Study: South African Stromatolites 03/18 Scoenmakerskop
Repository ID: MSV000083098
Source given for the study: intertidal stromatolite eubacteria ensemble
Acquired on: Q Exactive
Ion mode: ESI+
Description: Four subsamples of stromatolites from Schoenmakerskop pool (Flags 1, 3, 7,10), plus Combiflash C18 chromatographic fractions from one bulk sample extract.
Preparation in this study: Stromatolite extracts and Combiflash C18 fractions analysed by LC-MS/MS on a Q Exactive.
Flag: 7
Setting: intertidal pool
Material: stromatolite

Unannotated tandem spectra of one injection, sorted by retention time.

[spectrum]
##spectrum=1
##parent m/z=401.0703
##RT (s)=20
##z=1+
245.0508:100
185.0297:24
143.0188:20
227.0401:20
161.0298:18
401.0712:18
173.0295:14
263.0613:13
155.0191:13
305.0704:12
383.1023:12
203.0400:10
239.0174:9
257.0270:9

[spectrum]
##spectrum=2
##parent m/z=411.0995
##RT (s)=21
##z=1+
245.0508:100
185.0294:24
227.0401:22
143.0191:21
161.0295:15
263.0609:12
173.0294:9
411.0959:9
189.0242:9
80.9480:9
383.1068:9
305.0724:8
167.0190:7
203.0396:7

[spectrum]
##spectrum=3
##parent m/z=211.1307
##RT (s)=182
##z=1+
211.1307:100
149.0600:39
105.0336:25
80.9481:13
146.9455:4

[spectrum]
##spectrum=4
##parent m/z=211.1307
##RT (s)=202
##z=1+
211.1306:100
149.0598:15
105.0336:11
80.9481:6
151.0730:3
200.2303:2
185.0065:1
134.8576:1

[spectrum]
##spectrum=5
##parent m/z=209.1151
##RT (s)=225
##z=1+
209.1151:100
84.9599:54
143.9971:18
151.0731:14
191.1045:12
102.9704:10
145.0003:10
85.9632:8
125.9861:5
126.9897:4
120.9810:3
150.0631:2

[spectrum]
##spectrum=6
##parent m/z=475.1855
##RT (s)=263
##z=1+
275.0801:100
375.1324:27
175.0280:24
293.0910:23
217.0385:18
475.1837:18
193.0379:17
257.0695:16
215.0587:16
235.0491:8
298.0961:8
233.0699:7
98.9757:7
157.0175:6

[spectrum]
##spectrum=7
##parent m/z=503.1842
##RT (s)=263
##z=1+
163.0343:100
263.0865:39
503.1798:15
403.1321:14

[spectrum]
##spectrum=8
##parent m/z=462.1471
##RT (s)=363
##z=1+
206.0160:100
416.1416:64
188.0054:61
372.1517:47
271.1216:42
289.1330:19
354.1413:14
253.1122:13
282.1378:13
308.1536:12
344.1573:11
232.0320:11
298.1679:10
259.1215:8

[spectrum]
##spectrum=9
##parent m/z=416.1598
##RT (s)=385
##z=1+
344.1386:100
316.1433:51
326.1280:42
298.1329:23
259.1219:9
150.0075:8
362.1483:8
367.1536:6
241.1107:5

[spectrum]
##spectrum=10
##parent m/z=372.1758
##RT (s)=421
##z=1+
372.1761:100
158.0191:69
160.0350:18
199.0219:11
354.1653:6
170.1018:3
133.9530:3
178.2219:3

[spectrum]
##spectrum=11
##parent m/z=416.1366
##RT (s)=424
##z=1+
240.0157:100
416.1359:75
222.0052:47
370.1300:8
239.9913:7
236.0214:6
258.0266:5
264.0150:5
263.0311:4

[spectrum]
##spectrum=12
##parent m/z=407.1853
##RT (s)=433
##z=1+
356.1743:100
338.1641:81
384.1693:59
366.1593:51
226.0393:36
244.0492:31
190.0390:21
172.0286:11
407.1886:11
356.1330:8
154.0172:6
243.1271:6
208.0501:6
